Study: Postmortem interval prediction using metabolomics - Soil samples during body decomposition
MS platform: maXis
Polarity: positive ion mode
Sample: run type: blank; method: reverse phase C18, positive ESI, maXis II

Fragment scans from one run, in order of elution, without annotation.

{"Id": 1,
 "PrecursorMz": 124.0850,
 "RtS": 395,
 "x": [123.462, 124.053, 124.087, 124.218],
 "intensity": [5, 18, 100, 8]}

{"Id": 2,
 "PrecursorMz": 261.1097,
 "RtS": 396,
 "x": [243.186, 261.112],
 "intensity": [20, 100]}

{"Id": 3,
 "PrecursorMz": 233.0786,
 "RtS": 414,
 "x": [233.080],
 "intensity": [100]}

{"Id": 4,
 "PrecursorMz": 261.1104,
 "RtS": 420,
 "x": [245.093],
 "intensity": [100]}

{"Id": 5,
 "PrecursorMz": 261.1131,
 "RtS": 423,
 "x": [87.107, 219.162, 257.052, 261.115],
 "intensity": [14, 16, 4, 100]}

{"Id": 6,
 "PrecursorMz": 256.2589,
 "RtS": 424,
 "x": [157.074, 177.094, 213.162, 215.075, 239.144],
 "intensity": [58, 23, 90, 27, 100]}

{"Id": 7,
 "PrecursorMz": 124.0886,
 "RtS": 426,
 "x": [123.092, 123.121, 123.989, 124.050, 124.088],
 "intensity": [15, 7, 5, 5, 100]}

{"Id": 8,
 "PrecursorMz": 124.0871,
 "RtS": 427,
 "x": [123.073, 124.053, 124.091],
 "intensity": [13, 30, 100]}

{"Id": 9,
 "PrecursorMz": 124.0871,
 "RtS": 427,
 "x": [123.093, 123.986, 124.001, 124.084],
 "intensity": [12, 11, 9, 100]}

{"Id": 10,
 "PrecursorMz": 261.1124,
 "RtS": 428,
 "x": [205.083],
 "intensity": [100]}

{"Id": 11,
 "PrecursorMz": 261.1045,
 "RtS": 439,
 "x": [113.056, 160.098],
 "intensity": [100, 46]}

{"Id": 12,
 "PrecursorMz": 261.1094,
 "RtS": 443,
 "x": [227.026, 261.110],
 "intensity": [9, 100]}

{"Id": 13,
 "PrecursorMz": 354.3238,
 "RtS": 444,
 "x": [95.017, 97.052, 117.071, 131.075, 131.092, 185.013, 197.173, 217.090, 222.061, 329.007, 331.303, 332.290, 332.310, 349.312],
 "intensity": [30, 29, 23, 32, 56, 23, 23, 22, 23, 24, 100, 22, 28, 37]}

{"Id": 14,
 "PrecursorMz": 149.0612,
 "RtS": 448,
 "x": [105.036, 149.058],
 "intensity": [40, 100]}

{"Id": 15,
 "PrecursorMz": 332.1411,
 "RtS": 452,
 "x": [99.121, 105.034, 133.082, 149.061, 150.023, 209.096, 227.030, 288.117, 313.162, 313.279, 315.134, 316.122],
 "intensity": [9, 22, 13, 100, 14, 7, 10, 9, 2, 15, 7, 8]}

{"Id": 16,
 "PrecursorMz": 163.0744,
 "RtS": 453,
 "x": [105.027, 106.993],
 "intensity": [100, 33]}

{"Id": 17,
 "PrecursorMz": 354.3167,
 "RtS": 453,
 "x": [97.022, 99.042, 131.080, 137.051, 147.079, 181.154, 232.113, 251.084, 279.200, 295.204, 313.282, 331.308, 333.314, 352.183],
 "intensity": [19, 19, 21, 9, 27, 22, 10, 16, 17, 21, 14, 100, 17, 30]}

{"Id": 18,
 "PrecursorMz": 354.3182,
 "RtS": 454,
 "x": [131.093, 145.092, 230.136, 285.247, 296.128, 313.299, 331.307, 331.350, 332.310, 352.363, 354.322],
 "intensity": [13, 14, 10, 13, 12, 29, 38, 13, 8, 11, 100]}

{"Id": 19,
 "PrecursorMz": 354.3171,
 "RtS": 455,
 "x": [202.158, 233.087, 247.212, 311.303, 313.287, 315.181, 319.289, 331.253, 331.302, 332.299, 334.231, 354.315],
 "intensity": [14, 11, 15, 5, 17, 10, 9, 22, 100, 22, 12, 48]}

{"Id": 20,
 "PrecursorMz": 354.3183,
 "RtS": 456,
 "x": [80.952, 99.069, 119.071, 131.084, 143.089, 155.032, 243.845, 295.111, 297.001, 313.270, 331.302, 332.299, 337.308, 354.320],
 "intensity": [10, 12, 10, 10, 12, 10, 11, 10, 9, 12, 31, 22, 12, 100]}

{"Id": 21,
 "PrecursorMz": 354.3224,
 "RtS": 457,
 "x": [109.107, 135.064, 143.074, 160.132, 161.098, 240.065, 281.136, 313.291, 315.282, 331.196, 331.302, 332.301, 350.332, 354.321],
 "intensity": [16, 12, 16, 19, 23, 20, 13, 15, 13, 13, 100, 13, 13, 73]}

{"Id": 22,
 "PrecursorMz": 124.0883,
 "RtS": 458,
 "x": [123.089, 123.966, 124.018, 124.035, 124.087],
 "intensity": [3, 6, 4, 6, 100]}

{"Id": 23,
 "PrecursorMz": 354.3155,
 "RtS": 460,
 "x": [95.010, 98.983, 131.085, 139.143, 163.073, 261.218, 295.283, 313.274, 329.388, 331.257, 331.298, 333.314, 349.307, 352.325],
 "intensity": [49, 34, 26, 43, 23, 27, 34, 27, 25, 21, 100, 28, 27, 31]}

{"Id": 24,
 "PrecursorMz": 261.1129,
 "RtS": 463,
 "x": [165.109, 244.114, 261.114],
 "intensity": [12, 8, 100]}

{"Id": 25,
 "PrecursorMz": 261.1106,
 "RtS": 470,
 "x": [138.104],
 "intensity": [100]}

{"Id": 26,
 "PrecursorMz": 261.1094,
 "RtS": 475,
 "x": [149.001],
 "intensity": [100]}

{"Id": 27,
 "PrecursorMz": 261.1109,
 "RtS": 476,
 "x": [163.319, 259.059, 261.114],
 "intensity": [26, 18, 100]}

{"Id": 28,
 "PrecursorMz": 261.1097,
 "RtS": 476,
 "x": [146.073, 151.037, 203.061, 261.112],
 "intensity": [12, 4, 7, 100]}

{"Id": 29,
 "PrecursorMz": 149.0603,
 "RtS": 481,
 "x": [105.028, 107.062, 149.062],
 "intensity": [19, 14, 100]}

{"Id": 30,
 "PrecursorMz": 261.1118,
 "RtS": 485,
 "x": [260.148, 261.119, 261.415, 261.477],
 "intensity": [24, 100, 5, 7]}

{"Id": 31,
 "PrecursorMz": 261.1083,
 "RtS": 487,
 "x": [259.059],
 "intensity": [100]}

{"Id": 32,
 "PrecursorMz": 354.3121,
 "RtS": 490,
 "x": [113.079, 131.069, 131.095, 133.111, 218.915, 233.073, 313.229, 330.296, 331.272, 331.304, 332.297, 332.347, 352.174, 354.317],
 "intensity": [14, 16, 16, 25, 14, 18, 13, 27, 27, 55, 29, 13, 13, 100]}

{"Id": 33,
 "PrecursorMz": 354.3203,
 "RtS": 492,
 "x": [82.070, 97.081, 117.077, 186.111, 253.970, 289.959, 303.285, 313.289, 331.304, 332.163, 332.302, 333.295, 348.138, 354.318],
 "intensity": [14, 15, 27, 12, 14, 11, 15, 15, 100, 15, 26, 14, 11, 97]}

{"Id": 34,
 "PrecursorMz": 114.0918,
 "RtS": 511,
 "x": [114.033, 114.091],
 "intensity": [28, 100]}

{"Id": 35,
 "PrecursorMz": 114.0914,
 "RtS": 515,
 "x": [114.077, 114.094, 114.502],
 "intensity": [13, 100, 5]}

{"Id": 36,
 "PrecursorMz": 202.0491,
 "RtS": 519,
 "x": [200.973, 201.943, 202.048, 202.142],
 "intensity": [17, 16, 100, 16]}

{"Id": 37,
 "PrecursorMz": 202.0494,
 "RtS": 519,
 "x": [201.199, 202.006, 202.046],
 "intensity": [15, 15, 100]}

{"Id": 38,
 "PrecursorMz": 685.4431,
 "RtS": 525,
 "x": [98.071, 190.906, 291.213, 302.783, 333.156, 338.126, 355.919, 359.031, 366.137, 367.124, 430.111, 440.207, 552.344, 685.437],
 "intensity": [4, 4, 4, 3, 5, 3, 6, 4, 21, 3, 7, 3, 5, 100]}

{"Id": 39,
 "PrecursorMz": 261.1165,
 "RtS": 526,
 "x": [218.130, 235.925],
 "intensity": [100, 43]}

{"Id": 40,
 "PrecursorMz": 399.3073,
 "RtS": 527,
 "x": [149.065, 208.911, 336.327, 337.104, 338.105, 341.921, 394.943, 397.310, 399.309],
 "intensity": [23, 8, 7, 14, 17, 4, 13, 9, 100]}

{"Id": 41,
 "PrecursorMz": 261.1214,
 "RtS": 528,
 "x": [261.042, 261.122, 261.295, 261.350, 261.428],
 "intensity": [10, 100, 4, 4, 3]}

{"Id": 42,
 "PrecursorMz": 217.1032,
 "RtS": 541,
 "x": [131.096, 177.078, 217.102],
 "intensity": [6, 17, 100]}

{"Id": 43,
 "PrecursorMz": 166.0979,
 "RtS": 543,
 "x": [107.039, 109.121, 124.065, 124.087, 166.099],
 "intensity": [23, 7, 18, 50, 100]}

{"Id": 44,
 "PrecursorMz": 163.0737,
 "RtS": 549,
 "x": [105.036, 163.077],
 "intensity": [38, 100]}

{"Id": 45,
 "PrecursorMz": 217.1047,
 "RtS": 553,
 "x": [139.074, 149.109, 175.091, 198.135, 217.106],
 "intensity": [12, 8, 11, 9, 100]}

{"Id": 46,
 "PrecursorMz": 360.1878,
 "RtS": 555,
 "x": [96.921, 105.031, 163.073, 164.083, 199.096, 208.919, 221.116, 319.240, 341.284, 343.143, 343.175, 358.203],
 "intensity": [3, 27, 100, 31, 7, 8, 10, 15, 7, 7, 7, 2]}

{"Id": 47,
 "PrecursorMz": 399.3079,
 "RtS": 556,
 "x": [337.080, 337.115, 338.090, 338.112, 354.858, 380.323, 397.312, 399.308],
 "intensity": [11, 24, 17, 26, 6, 6, 10, 100]}

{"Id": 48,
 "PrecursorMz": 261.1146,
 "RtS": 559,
 "x": [109.059, 242.062],
 "intensity": [100, 57]}

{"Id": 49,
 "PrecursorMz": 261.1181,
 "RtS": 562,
 "x": [191.900, 200.199, 206.123, 242.880],
 "intensity": [75, 96, 85, 100]}

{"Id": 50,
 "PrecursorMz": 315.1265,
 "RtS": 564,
 "x": [105.035, 106.031, 149.064, 150.069, 239.244, 268.043, 273.131],
 "intensity": [20, 15, 100, 15, 15, 24, 7]}

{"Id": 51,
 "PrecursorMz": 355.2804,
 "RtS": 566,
 "x": [338.307, 355.281],
 "intensity": [10, 100]}

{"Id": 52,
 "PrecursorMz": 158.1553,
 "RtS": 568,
 "x": [157.058, 158.080, 158.154, 158.589],
 "intensity": [19, 23, 100, 5]}

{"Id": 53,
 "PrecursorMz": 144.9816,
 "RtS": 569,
 "x": [103.962, 121.951, 121.971, 132.973, 144.984],
 "intensity": [21, 28, 29, 8, 100]}

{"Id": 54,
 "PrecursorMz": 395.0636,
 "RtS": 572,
 "x": [337.107, 338.110, 338.184, 377.278, 378.300, 378.322],
 "intensity": [100, 28, 17, 12, 14, 16]}

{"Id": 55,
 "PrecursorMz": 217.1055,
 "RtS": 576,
 "x": [170.146, 192.961],
 "intensity": [87, 100]}

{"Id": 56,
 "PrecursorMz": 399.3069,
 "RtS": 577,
 "x": [191.070, 321.281, 338.076, 338.117, 338.173, 340.097, 356.903, 380.288, 397.333, 399.308],
 "intensity": [14, 16, 18, 11, 13, 11, 12, 13, 8, 100]}

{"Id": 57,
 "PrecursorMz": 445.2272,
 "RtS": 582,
 "x": [101.061, 183.211, 259.028, 289.124, 315.080, 317.172, 318.003, 333.101, 338.101, 343.152, 443.261, 443.325],
 "intensity": [70, 54, 98, 43, 45, 23, 65, 37, 82, 43, 57, 100]}

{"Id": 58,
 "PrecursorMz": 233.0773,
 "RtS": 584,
 "x": [233.080, 233.133],
 "intensity": [100, 7]}

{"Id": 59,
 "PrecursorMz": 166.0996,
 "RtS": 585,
 "x": [156.004],
 "intensity": [100]}

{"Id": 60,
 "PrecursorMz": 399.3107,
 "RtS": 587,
 "x": [163.070, 223.094, 233.014, 292.249, 326.149, 337.055, 337.108, 338.096, 397.276, 399.305],
 "intensity": [13, 13, 19, 4, 19, 9, 100, 11, 10, 86]}

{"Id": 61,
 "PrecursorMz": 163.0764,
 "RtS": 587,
 "x": [105.034, 163.077],
 "intensity": [19, 100]}

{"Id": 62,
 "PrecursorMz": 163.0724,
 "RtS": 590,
 "x": [105.036, 163.071],
 "intensity": [17, 100]}

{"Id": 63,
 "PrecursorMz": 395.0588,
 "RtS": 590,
 "x": [195.129, 226.931, 278.954, 337.005, 337.064, 337.111, 338.053, 338.111, 339.099, 339.155, 357.182, 393.182, 393.234],
 "intensity": [20, 14, 12, 12, 11, 100, 14, 14, 9, 10, 15, 7, 14]}

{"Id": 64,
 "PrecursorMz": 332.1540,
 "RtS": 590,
 "x": [105.037, 127.129, 149.013, 149.060, 150.052, 169.003, 176.069, 185.086, 260.015, 264.999, 289.240, 290.820, 313.196, 316.132],
 "intensity": [17, 11, 13, 100, 35, 13, 9, 10, 14, 10, 15, 8, 8, 13]}

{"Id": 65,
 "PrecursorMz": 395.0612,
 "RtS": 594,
 "x": [80.954, 158.946, 190.923, 197.072, 310.920, 336.184, 337.006, 337.038, 337.066, 337.102, 338.097, 339.115, 393.093, 393.205],
 "intensity": [15, 13, 11, 7, 8, 14, 20, 17, 16, 100, 24, 24, 12, 11]}

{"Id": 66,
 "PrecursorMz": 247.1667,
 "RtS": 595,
 "x": [80.901, 124.088, 129.992, 189.103, 247.163],
 "intensity": [20, 71, 14, 17, 100]}

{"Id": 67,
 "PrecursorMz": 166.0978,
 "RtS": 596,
 "x": [83.050, 108.062, 112.082, 117.033, 124.084, 125.056, 127.078, 166.100],
 "intensity": [8, 7, 8, 10, 20, 8, 3, 100]}

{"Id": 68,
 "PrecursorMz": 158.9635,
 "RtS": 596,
 "x": [90.978, 158.960],
 "intensity": [100, 12]}

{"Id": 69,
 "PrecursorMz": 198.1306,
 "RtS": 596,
 "x": [91.049, 129.988, 163.057, 165.066],
 "intensity": [36, 56, 60, 100]}

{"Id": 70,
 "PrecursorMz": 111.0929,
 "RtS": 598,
 "x": [87.004, 98.926, 98.974, 99.011, 99.991, 100.013, 109.023, 111.095],
 "intensity": [72, 32, 14, 12, 54, 87, 66, 100]}

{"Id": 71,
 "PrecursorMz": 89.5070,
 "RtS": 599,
 "x": [86.008, 87.004],
 "intensity": [6, 100]}

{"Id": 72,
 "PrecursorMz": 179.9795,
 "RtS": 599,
 "x": [95.973, 96.970, 113.967, 139.948, 139.962, 155.939, 155.975, 157.941, 157.979, 158.971, 159.976, 164.010, 175.989],
 "intensity": [8, 9, 17, 12, 19, 5, 15, 15, 100, 10, 13, 11, 22]}

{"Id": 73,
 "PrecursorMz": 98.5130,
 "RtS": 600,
 "x": [78.002, 87.009, 87.990, 88.998, 90.943, 97.013],
 "intensity": [55, 42, 38, 46, 37, 100]}
